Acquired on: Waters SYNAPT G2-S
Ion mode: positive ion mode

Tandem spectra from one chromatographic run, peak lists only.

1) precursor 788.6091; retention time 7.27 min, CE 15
86.0969 = 104; 124.9995 = 49; 184.0738 = 1000; 185.0763 = 67; 649.5203 = 28; 650.5213 = 25; 788.6151 = 116.

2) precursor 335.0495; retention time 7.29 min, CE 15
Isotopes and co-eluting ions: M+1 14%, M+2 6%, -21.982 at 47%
67.9821 = 562; 69.8831 = 750; 70.0131 = 578; 96.8578 = 438; 101.0589 = 445; 107.8663 = 391; 116.0653 = 1000; 130.8475 = 477; 215.0329 = 484; 224.0221 = 953; 278.9079 = 422; 286.9889 = 844; 288.0683 = 406; 309.6838 = 586.

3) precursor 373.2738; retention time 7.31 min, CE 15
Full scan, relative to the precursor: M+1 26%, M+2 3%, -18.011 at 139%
91.0546 = 569; 105.0670 = 839; 141.0709 = 589; 143.0874 = 839; 151.0735 = 625; 161.1345 = 554; 169.1025 = 1000; 175.1475 = 571; 184.0741 = 643; 232.1790 = 946; 242.1172 = 964; 286.8033 = 607; 289.2132 = 554; 334.8363 = 554.

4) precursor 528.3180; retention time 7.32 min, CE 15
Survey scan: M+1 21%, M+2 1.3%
275.1242 = 11; 286.8356 = 9; 299.0140 = 13; 321.2117 = 13; 347.7588 = 12; 413.7725 = 8; 414.7675 = 11; 429.2050 = 20; 462.2828 = 10; 475.2958 = 11; 498.7903 = 11; 504.3386 = 10; 517.1751 = 9; 528.3190 = 1000.

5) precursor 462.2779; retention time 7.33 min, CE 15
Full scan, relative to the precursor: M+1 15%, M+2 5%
88.0228 = 9; 147.1205 = 15; 185.1330 = 18; 227.0413 = 15; 235.1507 = 11; 247.1432 = 11; 268.9801 = 15; 294.7383 = 9; 323.2353 = 9; 404.2091 = 8; 431.0775 = 19; 431.5036 = 14; 442.2614 = 8; 462.2790 = 1000.

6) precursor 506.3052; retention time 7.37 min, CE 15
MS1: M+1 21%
70.0657 = 18; 89.9870 = 316; 155.0230 = 14; 163.0152 = 26; 184.0717 = 18; 207.0131 = 20; 244.1447 = 14; 385.1600 = 16; 391.8066 = 15; 440.7699 = 15; 447.2848 = 14; 461.7266 = 23; 469.5158 = 15; 506.3047 = 1000.

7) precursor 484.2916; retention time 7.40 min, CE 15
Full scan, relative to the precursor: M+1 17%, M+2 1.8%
95.0845 = 37; 133.0994 = 32; 135.1168 = 30; 167.9918 = 56; 211.0659 = 47; 229.2344 = 47; 289.1784 = 32; 312.0255 = 62; 331.1761 = 30; 345.1892 = 52; 395.4836 = 43; 401.2328 = 44; 438.0430 = 43; 484.2949 = 1000.

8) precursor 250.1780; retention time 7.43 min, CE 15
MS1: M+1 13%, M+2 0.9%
53.9175 = 355; 84.8975 = 543; 89.0732 = 498; 120.1631 = 478; 122.1234 = 388; 132.9033 = 1000; 133.9146 = 317; 134.0223 = 427; 140.9957 = 388; 146.9760 = 782; 149.9065 = 814; 167.9136 = 391; 186.8590 = 349; 250.1775 = 821.

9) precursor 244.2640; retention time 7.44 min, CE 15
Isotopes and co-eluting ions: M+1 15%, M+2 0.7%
61.0825 = 207; 91.0577 = 1000; 102.0343 = 249; 105.0722 = 402; 130.9181 = 218; 147.9119 = 402; 156.0463 = 414; 173.1300 = 262; 177.2138 = 195; 204.0829 = 184; 217.1298 = 621; 221.9159 = 172; 238.7558 = 172; 244.2613 = 237.

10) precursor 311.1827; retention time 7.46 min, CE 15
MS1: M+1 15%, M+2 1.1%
113.9072 = 615; 128.0596 = 615; 148.9061 = 369; 156.8607 = 354; 163.8906 = 369; 173.9967 = 446; 192.8722 = 1000; 202.1631 = 431; 209.8676 = 384; 209.8769 = 927; 210.8731 = 820; 210.8778 = 414; 211.8714 = 477; 254.0647 = 446.

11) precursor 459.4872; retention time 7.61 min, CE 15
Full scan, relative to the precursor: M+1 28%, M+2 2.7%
91.0531 = 356; 107.0866 = 356; 156.9801 = 1000; 171.1196 = 327; 172.1184 = 298; 185.0129 = 375; 238.9712 = 288; 246.0330 = 279; 295.1027 = 375; 307.0676 = 366; 346.1688 = 279; 373.2253 = 375; 381.1713 = 375; 404.2758 = 327.

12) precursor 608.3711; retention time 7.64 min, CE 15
129.0733 = 6; 250.1271 = 48; 305.1344 = 8; 324.1434 = 5; 328.1798 = 5; 342.0659 = 6; 515.9482 = 9; 516.7686 = 6; 519.3060 = 6; 562.6405 = 6; 565.6749 = 7; 579.3458 = 11; 603.6750 = 8; 608.3718 = 1000.

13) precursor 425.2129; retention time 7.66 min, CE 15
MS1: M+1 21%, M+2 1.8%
118.9207 = 424; 154.0184 = 591; 183.1133 = 530; 185.0083 = 682; 213.1697 = 500; 234.1543 = 470; 243.2064 = 485; 286.1878 = 1000; 330.7255 = 439; 338.1323 = 591; 344.2035 = 470; 364.3040 = 470; 392.3123 = 500; 425.2140 = 546.

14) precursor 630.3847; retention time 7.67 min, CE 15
117.0699 = 11; 175.1175 = 9; 460.1047 = 9; 505.2213 = 10; 535.8135 = 10; 558.6425 = 16; 565.6765 = 15; 581.3639 = 12; 608.4299 = 8; 609.3734 = 20; 610.0265 = 17; 614.6816 = 11; 627.7459 = 8; 630.3842 = 1000.

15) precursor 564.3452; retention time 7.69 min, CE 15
54.8924 = 24; 63.0078 = 20; 67.9985 = 15; 74.0376 = 18; 92.0949 = 24; 297.7716 = 14; 337.2046 = 16; 353.4253 = 15; 415.0604 = 18; 420.5059 = 14; 447.8870 = 14; 500.0417 = 17; 544.0251 = 19; 564.3455 = 1000.

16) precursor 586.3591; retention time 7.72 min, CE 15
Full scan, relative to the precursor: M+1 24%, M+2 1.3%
264.2660 = 28; 345.1903 = 35; 373.1531 = 23; 452.2633 = 39; 467.3573 = 30; 474.5716 = 47; 495.5317 = 26; 520.3206 = 34; 543.2760 = 39; 556.2647 = 40; 564.6696 = 63; 564.8436 = 25; 565.3292 = 40; 586.3597 = 1000.

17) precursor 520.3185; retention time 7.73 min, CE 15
150.0088 = 11; 160.9904 = 9; 165.0931 = 9; 315.1720 = 12; 315.1827 = 9; 316.6637 = 19; 406.0056 = 11; 438.7777 = 14; 444.2503 = 9; 449.2626 = 20; 492.2639 = 15; 501.3144 = 10; 504.4678 = 14; 520.3201 = 1000.

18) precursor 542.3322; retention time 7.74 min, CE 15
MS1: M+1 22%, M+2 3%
98.9866 = 20; 253.1947 = 16; 400.0298 = 14; 415.1456 = 13; 424.7489 = 14; 437.2701 = 20; 453.0397 = 13; 469.0092 = 13; 475.2050 = 13; 515.2979 = 18; 520.9681 = 16; 520.9917 = 21; 522.7616 = 13; 542.3322 = 1000.

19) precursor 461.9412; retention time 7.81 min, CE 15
96.9616 = 569; 101.0585 = 500; 105.0677 = 569; 145.1010 = 517; 184.0693 = 672; 226.2200 = 483; 233.0956 = 500; 234.9687 = 483; 294.8010 = 517; 298.1391 = 1000; 339.2107 = 500; 339.9558 = 483; 432.7712 = 517; 461.9423 = 879.

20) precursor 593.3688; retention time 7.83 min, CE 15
70.0632 = 25; 78.0484 = 21; 125.9845 = 10; 127.9921 = 12; 256.1080 = 11; 269.9792 = 10; 270.0703 = 10; 273.7554 = 16; 282.7601 = 13; 495.4372 = 10; 524.0992 = 12; 563.4754 = 10; 585.0424 = 11; 593.3705 = 1000.

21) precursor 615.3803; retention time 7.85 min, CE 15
90.0625 = 12; 317.1534 = 16; 375.0918 = 9; 471.9177 = 9; 483.6656 = 20; 498.1471 = 17; 557.1562 = 12; 558.1595 = 26; 561.7958 = 10; 586.8245 = 9; 594.3588 = 19; 594.6501 = 9; 613.6971 = 10; 615.3804 = 1000.

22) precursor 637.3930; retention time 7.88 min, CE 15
133.0865 = 22; 293.1604 = 24; 400.7865 = 26; 526.6735 = 24; 545.6277 = 27; 563.8478 = 23; 574.0157 = 44; 579.4064 = 23; 581.0446 = 23; 618.3702 = 99; 623.7034 = 33; 627.4938 = 27; 634.7159 = 27; 637.3977 = 1000.

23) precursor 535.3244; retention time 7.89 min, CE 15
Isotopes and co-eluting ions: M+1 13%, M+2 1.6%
104.1080 = 25; 125.0004 = 17; 184.0760 = 30; 319.7925 = 19; 398.2438 = 81; 399.2484 = 35; 412.3317 = 18; 447.7569 = 17; 490.9552 = 22; 499.7820 = 44; 505.3136 = 25; 506.5837 = 31; 525.7985 = 38; 535.3221 = 1000.

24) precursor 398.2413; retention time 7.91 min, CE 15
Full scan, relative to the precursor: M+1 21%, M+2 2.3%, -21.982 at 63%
398.2412 = 1000.

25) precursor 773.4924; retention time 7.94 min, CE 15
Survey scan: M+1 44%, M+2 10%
125.0007 = 80; 184.0729 = 447; 184.0776 = 194; 398.2400 = 1000; 399.2405 = 111; 443.9450 = 80; 558.8395 = 97; 566.1733 = 280; 612.2646 = 77; 635.5344 = 73; 688.4337 = 147; 688.9255 = 152; 703.0016 = 116; 733.4487 = 77.

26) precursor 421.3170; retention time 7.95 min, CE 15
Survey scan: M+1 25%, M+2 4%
125.0740 = 37; 167.9973 = 37; 206.0995 = 28; 209.1315 = 30; 215.1763 = 26; 276.1833 = 33; 292.1985 = 43; 292.2091 = 28; 293.1870 = 72; 302.1886 = 115; 341.2704 = 31; 376.2584 = 1000; 377.2615 = 183; 378.2605 = 33.

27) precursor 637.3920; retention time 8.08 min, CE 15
637.3934 = 1000; 637.4305 = 8; 637.6242 = 6; 637.7189 = 67.

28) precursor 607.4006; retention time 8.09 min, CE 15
201.1143 = 8; 331.3273 = 29; 470.2761 = 9; 520.0215 = 10; 544.2397 = 11; 571.5402 = 10; 584.0042 = 10; 584.0276 = 11; 590.8504 = 14; 594.0132 = 9; 594.3552 = 17; 597.3469 = 18; 598.0199 = 8; 607.4017 = 1000.

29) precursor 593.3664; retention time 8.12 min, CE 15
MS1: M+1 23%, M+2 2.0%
564.6016 = 16; 593.3665 = 1000.

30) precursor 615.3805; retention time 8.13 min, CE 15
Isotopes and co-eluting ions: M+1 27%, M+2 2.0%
592.5756 = 5; 615.3804 = 1000.
